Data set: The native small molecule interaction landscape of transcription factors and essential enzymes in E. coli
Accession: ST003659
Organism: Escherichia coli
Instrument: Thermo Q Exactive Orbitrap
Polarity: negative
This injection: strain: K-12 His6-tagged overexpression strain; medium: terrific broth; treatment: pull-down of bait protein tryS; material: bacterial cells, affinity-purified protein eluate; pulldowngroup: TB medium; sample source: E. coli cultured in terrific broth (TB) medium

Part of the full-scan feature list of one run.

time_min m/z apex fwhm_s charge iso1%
8.91 454.272 2.8e5 57 - -
8.91 433.316 2.6e5 44 - -
8.91 702.507 2.1e5 36 - -
8.91 385.295 2.1e5 56 - -
8.91 523.239 2.0e5 35 - -
8.91 541.250 1.9e5 76 - -
8.91 347.171 1.6e5 103 - -
8.91 409.245 1.5e5 48 - -
8.91 445.240 1.5e5 74 - -
8.91 302.985 1.5e5 40 - -
8.93 483.263 6.0e5 45 - -
8.93 391.288 5.9e5 79 1 24
8.93 461.294 5.0e5 51 1 34
8.93 793.568 4.2e5 27 1 57
8.93 717.569 1.5e5 76 1 72
8.95 140.985 9.1e5 76 - -
8.95 478.327 2.2e5 37 - -
8.95 433.244 2.0e5 45 - -
8.99 155.001 1.4e5 37 - -
9.06 377.272 8.2e6 66 1 21
9.06 453.270 1.1e6 66 - -
9.06 451.545 1.3e5 13 - -
9.10 250.144 3.3e5 6 - -
9.14 155.001 1.3e5 30 - -
9.16 265.030 1.6e5 12 - -
9.18 239.059 5.9e5 8 - -
9.26 511.257 9.4e5 60 1 36
9.26 641.090 8.6e5 5 - -
9.26 435.260 8.4e5 45 1 23
9.26 501.229 4.1e5 46 1 25
9.26 443.242 3.9e5 64 - -
9.26 425.231 1.7e5 17 - -
9.37 514.304 1.5e5 5 - -
9.37 595.278 1.4e5 10 - -
9.41 367.243 3.3e5 66 - -
9.41 371.171 1.6e5 103 - -
9.41 172.060 1.4e5 30 - -
9.41 311.113 1.4e5 86 - -
9.45 299.026 1.4e5 22 - -
9.47 825.107 4.8e5 5 - -
9.51 282.146 1.3e5 20 - -
9.68 265.030 2.2e5 28 - -
9.68 367.358 1.5e5 8 - -
9.70 535.312 1.7e5 44 - -
9.70 611.309 1.4e5 14 - -
9.78 313.078 3.3e5 9 - -
9.82 375.202 1.5e5 108 - -
9.89 217.853 1.4e5 10 - -
